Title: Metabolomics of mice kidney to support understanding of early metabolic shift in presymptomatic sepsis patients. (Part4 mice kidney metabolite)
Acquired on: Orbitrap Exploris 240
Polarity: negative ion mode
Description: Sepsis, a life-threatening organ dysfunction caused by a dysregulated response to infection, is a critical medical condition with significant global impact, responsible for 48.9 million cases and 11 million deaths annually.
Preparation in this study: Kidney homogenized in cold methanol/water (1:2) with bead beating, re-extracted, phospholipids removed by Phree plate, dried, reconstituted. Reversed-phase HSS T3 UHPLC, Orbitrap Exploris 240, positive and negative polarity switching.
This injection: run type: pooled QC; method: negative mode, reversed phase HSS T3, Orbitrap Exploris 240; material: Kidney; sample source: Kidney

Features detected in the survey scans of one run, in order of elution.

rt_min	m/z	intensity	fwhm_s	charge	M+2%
6.36	724.880	1.1e5	3	2	-
6.36	572.219	1.1e5	4	-	-
6.36	228.088	9.6e4	4	-	-
6.36	380.183	6.8e4	2	-	-
6.36	834.405	5.8e4	3	2	-
6.36	431.194	5.6e4	3	-	-
6.37	165.019	3.1e5	5	1	-
6.37	625.819	1.9e5	3	2	-
6.37	632.355	1.6e5	2	-	-
6.37	819.429	1.5e5	3	2	-
6.37	471.188	1.4e5	2	-	-
6.37	260.150	1.3e5	3	-	-
6.37	779.378	1.3e5	3	2	-
6.37	472.278	1.1e5	3	-	-
6.37	596.378	1.0e5	3	-	-
6.37	387.189	1.0e5	3	-	-
6.37	659.374	9.3e4	3	-	-
6.37	910.465	6.1e4	3	-	-
6.37	505.192	5.7e4	3	-	-
6.38	595.271	2.4e5	3	1	-
6.38	517.255	2.4e5	2	-	-
6.38	317.126	1.9e5	3	-	-
6.38	408.063	1.9e5	3	-	-
6.38	402.178	1.9e5	2	-	-
6.38	481.278	1.6e5	2	-	-
6.38	485.223	1.5e5	3	-	-
6.38	845.439	1.3e5	3	2	-
6.38	407.207	1.2e5	3	-	-
6.38	544.274	1.2e5	3	-	-
6.38	487.203	1.0e5	3	-	-
6.38	260.104	1.0e5	3	-	-
6.38	689.338	9.9e4	3	1	-
6.38	259.130	7.5e4	3	-	-
6.38	434.226	6.9e4	3	-	-
6.38	969.467	6.8e4	3	1	-
6.38	415.220	6.1e4	10	-	-
6.39	478.181	2.7e5	3	-	-
6.39	327.135	2.3e5	3	-	-
6.39	331.141	1.5e5	3	-	-
6.39	447.224	1.1e5	3	-	-
6.39	561.217	9.4e4	3	-	-
6.39	803.367	8.0e4	3	-	-
6.39	499.202	7.0e4	3	-	-
6.39	449.205	6.9e4	3	-	-
6.39	409.186	6.8e4	5	-	-
6.39	371.230	5.6e4	6	-	-
6.40	376.209	1.4e5	3	-	-
6.40	330.204	1.3e5	3	-	-
6.40	368.177	1.1e5	3	-	-
6.40	393.199	9.6e4	3	1	-
6.40	431.215	9.4e4	3	-	-
6.40	801.427	6.5e4	3	-	-
6.40	748.936	5.9e4	3	-	-
6.40	548.197	5.7e4	3	-	-
6.41	619.274	4.4e5	3	1	-
6.41	274.120	2.5e5	3	-	-
6.41	627.803	2.3e5	3	2	-
6.41	685.320	2.1e5	3	2	-
6.41	344.219	1.5e5	4	-	-
6.41	913.436	1.2e5	3	2	-
6.41	772.845	7.8e4	3	2	-
6.41	614.317	7.0e4	3	-	-
6.41	486.223	5.8e4	5	-	-
6.42	300.193	3.5e5	5	1	-
6.42	602.266	3.3e5	3	1	-
6.42	524.249	3.2e5	3	1	-
6.42	304.130	2.7e5	3	-	-
6.42	414.186	1.8e5	3	-	-
6.42	391.116	1.7e5	3	-	-
6.42	699.405	1.6e5	3	-	-
6.42	488.273	1.5e5	3	-	-
6.42	336.170	1.3e5	5	1	29
6.42	406.050	1.3e5	3	-	-
6.42	551.269	1.3e5	3	-	-
6.42	277.123	1.2e5	3	-	-
6.42	334.177	1.1e5	5	-	-
6.42	358.198	1.1e5	5	-	-
6.42	547.255	1.0e5	3	-	-
6.42	396.022	9.6e4	3	-	-
6.42	448.170	5.6e4	2	-	-
6.43	214.109	8.8e4	3	-	-
6.43	955.963	8.7e4	3	2	-
6.43	945.499	8.1e4	3	2	-
6.43	519.207	6.8e4	2	-	-
6.43	576.265	6.5e4	3	-	-
6.43	817.495	6.2e4	3	-	-
6.43	967.476	6.0e4	3	-	-
6.43	515.234	6.0e4	4	-	-
6.43	558.219	5.7e4	3	-	-
6.43	486.294	5.7e4	3	-	-
6.44	460.191	1.7e5	5	-	-
6.44	508.291	1.6e5	3	-	-
6.44	134.061	1.5e5	3	-	-
6.44	586.307	1.4e5	3	1	-
6.44	407.144	1.4e5	2	-	-
6.44	346.198	1.3e5	4	-	-
6.44	382.175	1.3e5	3	-	-
6.44	360.177	1.2e5	3	-	-
6.44	527.320	1.2e5	3	-	-
6.44	689.411	1.1e5	3	-	-
6.44	428.044	9.6e4	3	-	-
6.44	518.320	8.9e4	3	-	-
6.44	393.075	7.6e4	3	-	-
6.44	246.038	7.2e4	2	-	-
6.44	277.976	6.8e4	3	-	-
6.44	472.209	5.9e4	3	-	-
6.44	405.214	5.7e4	3	-	-
6.46	765.932	4.0e5	3	2	-
6.46	331.036	3.7e5	3	-	-
6.46	158.082	2.1e5	3	-	-
6.46	270.093	2.0e5	3	-	-
6.46	356.984	1.8e5	3	-	-
6.46	278.125	1.6e5	3	-	-
6.46	321.007	1.4e5	3	-	-
6.46	213.964	1.4e5	4	-	-
6.46	438.073	1.3e5	3	-	-
6.46	788.936	1.1e5	3	2	-
6.46	500.237	1.0e5	3	-	-
6.46	692.328	7.5e4	3	2	-
6.46	346.112	7.2e4	3	-	-
6.47	390.134	2.5e5	3	-	-
6.47	314.209	2.5e5	3	-	-
6.47	332.125	2.1e5	3	-	-
6.47	534.294	1.8e5	3	-	-
6.47	358.981	1.2e5	3	-	-
6.47	330.204	1.1e5	3	-	-
6.47	543.279	1.1e5	3	-	-
6.47	392.183	9.2e4	3	-	-
6.47	258.135	7.6e4	3	-	-
6.47	167.035	5.9e4	3	-	-
6.48	586.270	3.0e5	3	-	-
6.48	508.255	1.8e5	3	-	-
6.48	848.417	1.8e5	3	2	-
6.48	504.127	9.2e4	3	-	-
6.48	476.169	8.9e4	2	-	-
6.48	518.283	8.3e4	3	-	-
6.48	230.103	7.3e4	3	-	-
6.48	472.278	6.5e4	3	-	-
6.49	487.350	3.5e5	2	-	-
6.49	378.065	3.1e5	3	-	-
6.49	890.978	2.0e5	3	2	-
6.49	357.214	1.7e5	3	1	-
6.49	898.501	1.6e5	3	1	-
6.49	436.134	1.5e5	3	-	-
6.49	446.158	1.4e5	4	-	-
6.49	357.164	7.6e4	3	-	-
6.50	406.050	3.9e5	3	-	-
6.50	100.934	3.7e5	3	-	-
6.50	396.021	2.3e5	2	-	-
6.50	505.307	2.2e5	3	-	-
6.50	375.170	1.2e5	3	-	-
6.50	533.306	6.9e4	3	-	-
6.51	516.315	3.0e5	3	-	-
6.51	375.120	2.8e5	3	1	-
6.51	644.306	1.6e5	3	-	-
6.51	470.310	1.4e5	3	-	-
6.51	216.124	1.2e5	3	-	-
6.51	415.202	9.7e4	3	-	-
6.51	271.166	8.8e4	4	-	-
6.51	371.266	8.1e4	3	-	-
6.51	507.319	8.0e4	3	-	-
6.51	681.840	7.5e4	3	2	-
6.52	525.276	4.5e5	3	-	-
6.52	129.936	3.9e5	16	-	-
6.52	499.239	3.8e5	5	1	-
6.52	388.005	2.8e5	3	-	-
6.52	649.394	2.1e5	3	1	-
6.52	331.128	2.1e5	3	-	-
6.52	421.223	2.0e5	5	1	39
6.52	307.130	1.8e5	3	-	-
6.52	363.065	1.7e5	3	-	-
6.52	151.040	1.4e5	3	-	-
6.52	465.201	1.4e5	3	-	-
6.52	390.002	1.3e5	3	-	-
6.52	318.110	1.2e5	3	-	-
6.52	404.068	8.9e4	3	-	-
6.52	399.115	8.9e4	3	-	-
6.52	399.273	6.9e4	3	-	-
6.53	377.133	3.1e5	3	-	-
6.53	816.426	2.0e5	3	1	-
6.53	364.188	1.9e5	3	1	-
6.53	743.912	1.3e5	3	2	-
6.53	390.170	1.3e5	3	-	-
6.53	478.181	1.2e5	4	-	-
6.53	443.252	1.1e5	3	-	-
6.53	365.065	1.0e5	3	-	-
6.53	353.036	1.0e5	3	-	-
6.53	448.241	9.7e4	5	-	-
6.53	406.068	9.2e4	3	-	-
6.53	362.057	8.6e4	3	-	-
6.53	628.336	7.8e4	3	-	-
6.53	865.911	7.1e4	3	2	-
6.53	674.854	5.9e4	3	-	-
6.53	671.342	5.6e4	3	-	-
6.54	188.093	4.0e5	3	-	-
6.54	358.198	3.3e5	3	-	-
6.54	599.274	2.6e5	3	2	-
6.54	489.236	2.3e5	3	-	-
6.54	598.234	1.6e5	3	-	-
6.54	520.219	1.2e5	3	-	-
6.54	484.242	8.5e4	3	-	-
6.54	645.337	8.1e4	3	-	-
6.54	508.241	7.5e4	3	-	-
6.54	528.230	7.0e4	3	-	-
6.54	137.024	6.8e4	3	-	-
6.54	189.077	6.6e4	2	-	-
6.54	542.244	5.8e4	4	-	-
6.55	577.249	1.7e5	3	-	-
6.55	415.155	1.3e5	4	-	-
6.55	457.192	1.3e5	3	-	-
6.55	867.920	1.3e5	3	2	-
6.55	780.916	1.2e5	3	2	-
6.55	403.200	9.2e4	7	-	-
6.55	379.161	8.0e4	3	-	-
6.55	611.295	7.8e4	3	-	-
6.55	407.207	6.4e4	3	-	-
6.57	784.818	1.7e5	3	2	-
6.57	725.431	7.2e4	3	-	-
6.57	953.522	5.8e4	3	-	-
6.58	599.197	4.0e5	2	1	-
6.58	521.181	2.5e5	3	-	-
6.58	548.200	1.7e5	3	-	-
6.58	544.187	1.6e5	2	-	-
6.58	485.204	1.4e5	2	1	-
6.58	416.144	9.7e4	3	-	-
6.59	574.383	2.2e5	3	1	-
6.59	531.209	2.1e5	3	-	-
6.59	729.383	2.0e5	3	-	-
6.59	430.181	1.3e5	4	-	-
6.59	422.193	9.0e4	3	-	-
6.59	692.399	8.2e4	3	-	-
6.59	431.215	8.0e4	3	-	-
6.60	357.164	4.4e5	3	1	-
6.60	390.225	4.4e5	3	1	-
6.60	576.239	3.6e5	3	-	-
6.60	375.171	3.1e5	3	-	-
6.60	343.096	2.8e5	3	-	-
6.60	311.159	2.7e5	3	-	-
6.60	415.220	1.9e5	3	-	-
6.60	368.036	1.7e5	4	-	-
6.60	333.067	1.7e5	3	-	-
6.60	342.088	1.5e5	3	-	-
6.60	386.098	1.5e5	3	-	-
6.60	345.096	1.4e5	3	-	-
6.60	384.099	1.3e5	3	-	-
6.60	370.033	1.3e5	3	-	-
6.60	279.148	1.3e5	3	-	-
6.60	244.169	1.2e5	3	-	-
6.60	379.146	1.1e5	3	-	-
6.60	471.207	1.1e5	7	-	-
6.60	372.099	1.0e5	3	-	-
6.60	713.421	9.9e4	3	-	-
6.60	534.294	9.7e4	3	-	-
6.60	393.190	9.1e4	3	-	-
6.60	369.043	8.9e4	3	-	-
6.60	401.071	7.9e4	3	-	-
6.60	359.140	7.7e4	3	-	-
6.60	411.084	7.4e4	3	-	-
6.60	645.810	7.1e4	4	-	-
6.60	199.182	6.9e4	3	-	-
6.60	406.198	6.8e4	11	-	-
6.60	332.060	6.3e4	3	-	-
6.60	328.150	6.1e4	3	-	-
6.60	456.081	5.8e4	3	-	-
6.61	475.177	4.4e5	3	-	-
6.61	544.372	4.2e5	2	-	-
6.61	416.194	3.6e5	3	-	-
6.61	444.226	2.5e5	3	1	-
6.61	344.219	2.5e5	3	-	-
6.61	578.356	2.1e5	2	-	-
6.61	414.186	1.6e5	3	-	-
6.61	454.167	1.5e5	3	-	-
6.61	413.204	1.5e5	3	-	-
6.61	380.182	1.3e5	3	-	-
6.61	334.178	1.2e5	5	-	-
6.61	847.087	1.1e5	3	-	-
6.61	370.153	1.0e5	3	-	-
6.61	400.170	9.9e4	3	-	-
6.61	631.404	9.0e4	3	-	-
6.61	366.146	8.5e4	4	-	-
6.61	448.170	7.7e4	3	-	-
6.61	548.271	5.6e4	7	-	-
6.62	714.880	4.3e5	3	2	-
6.62	436.245	2.3e5	2	-	-
6.62	725.316	2.2e5	3	2	-
6.62	189.113	2.0e5	3	-	-
6.62	501.218	1.5e5	3	1	-
6.62	517.195	1.4e5	3	-	-
6.62	615.409	1.4e5	3	-	-
6.62	439.179	1.1e5	4	-	-
6.62	625.357	9.5e4	3	-	-
6.62	423.202	9.1e4	7	-	-
6.62	431.252	8.9e4	4	-	-
6.62	350.172	8.8e4	3	-	-
6.62	794.411	8.3e4	2	-	-
6.62	805.381	7.2e4	4	-	-
6.62	486.258	6.8e4	5	-	-
6.62	555.315	6.1e4	3	-	-
6.63	333.113	4.3e5	3	-	-
6.63	732.426	3.9e5	3	1	-
6.63	783.423	3.6e5	3	1	-
6.63	485.223	3.6e5	4	1	-
6.63	669.431	3.4e5	3	-	-
6.63	203.092	3.3e5	3	-	-
6.63	715.437	3.0e5	3	-	-
6.63	407.206	2.6e5	3	1	36
6.63	387.225	1.5e5	3	-	-
6.63	417.235	1.4e5	4	-	-
6.63	434.226	1.2e5	3	-	-
6.63	608.213	1.2e5	3	-	-
6.63	447.106	1.2e5	3	-	-
6.63	728.348	1.1e5	3	-	-
6.63	916.452	9.2e4	3	2	-
6.63	515.233	9.2e4	5	-	-
6.63	601.320	8.8e4	2	-	-
6.63	437.217	7.3e4	5	-	-
6.63	157.087	6.5e4	3	-	-
6.64	74.025	2.4e5	3	-	-
6.64	489.124	2.3e5	2	-	-
6.64	375.131	2.3e5	3	-	-
6.64	373.123	2.2e5	3	-	-
6.64	949.397	2.1e5	3	2	-
6.64	411.108	2.0e5	3	-	-
6.64	222.081	2.0e5	3	-	-
6.64	421.137	2.0e5	3	-	-
6.64	357.214	1.7e5	3	-	-
6.64	371.230	1.6e5	5	-	-
6.64	336.989	1.5e5	3	-	-
6.64	858.384	1.4e5	2	1	-
6.64	429.236	1.3e5	5	-	-
6.64	827.394	1.2e5	3	2	-
6.64	229.119	1.1e5	3	-	-
6.64	260.054	1.1e5	3	-	-
6.64	421.209	1.1e5	3	-	-
6.64	291.991	1.0e5	3	-	-
6.64	344.165	9.1e4	3	-	-
6.64	274.989	7.5e4	3	-	-
6.64	281.963	6.7e4	3	-	-
6.65	326.209	2.5e5	3	-	-
6.65	474.171	2.4e5	3	-	-
6.65	159.066	1.8e5	4	-	-
6.65	279.084	1.8e5	3	-	-
6.65	545.276	1.4e5	3	-	-
6.65	360.177	1.3e5	3	-	-
6.65	905.882	1.2e5	3	2	-
6.65	255.089	8.1e4	4	-	-
6.65	522.255	6.2e4	3	-	-
6.66	904.959	3.1e5	3	2	-
6.66	314.209	2.6e5	3	1	-
6.66	328.224	2.6e5	3	-	-
6.66	404.193	2.4e5	3	-	-
6.66	360.214	2.3e5	4	-	-
6.66	357.178	2.0e5	3	-	-
6.66	430.181	2.0e5	3	-	-
6.66	350.185	1.9e5	3	-	-
6.66	241.119	1.8e5	3	-	-
6.66	428.201	1.8e5	3	-	-
6.66	494.223	1.7e5	3	-	-
6.66	598.271	1.3e5	3	-	-
6.66	380.230	1.3e5	6	-	-
6.66	443.251	9.5e4	4	-	-
6.66	442.217	9.3e4	4	-	-
6.66	435.225	9.2e4	3	-	-
6.66	352.182	6.9e4	4	-	-
6.66	260.150	6.7e4	3	-	-
6.68	344.183	2.5e5	4	1	-
6.68	456.283	2.1e5	3	-	-
6.68	445.231	1.0e5	3	-	-
6.68	617.367	7.7e4	3	-	-
6.68	321.156	6.9e4	4	-	-
6.69	170.082	3.6e5	3	-	-
6.69	343.096	3.5e5	3	-	-
6.69	311.159	3.5e5	3	-	-
6.69	638.279	2.5e5	3	2	-
6.69	558.388	2.3e5	3	1	-
6.69	368.036	1.9e5	3	-	-
6.69	379.146	1.7e5	3	-	-
6.69	386.098	1.6e5	3	-	-
6.69	540.262	1.6e5	2	-	-
6.69	342.088	1.5e5	3	-	-
6.69	384.099	1.5e5	3	-	-
6.69	615.409	1.5e5	3	-	-
6.69	369.044	1.4e5	3	-	-
6.69	372.099	1.4e5	3	-	-
6.69	411.084	1.3e5	3	-	-
6.69	345.096	1.3e5	3	-	-
6.69	279.148	1.1e5	3	-	-
6.69	529.299	1.1e5	3	-	-
6.69	754.375	1.1e5	3	-	-
6.69	401.071	9.6e4	3	-	-
6.69	358.120	7.6e4	3	-	-
6.69	883.936	7.3e4	3	-	-
6.69	293.114	7.2e4	3	-	-
6.69	199.182	6.8e4	3	-	-
6.69	332.060	5.7e4	3	-	-
6.70	539.291	4.1e5	3	-	-
6.70	261.124	3.5e5	3	1	-
6.70	364.188	3.0e5	5	1	-
6.70	358.198	2.8e5	3	-	-
6.70	570.221	1.9e5	3	-	-
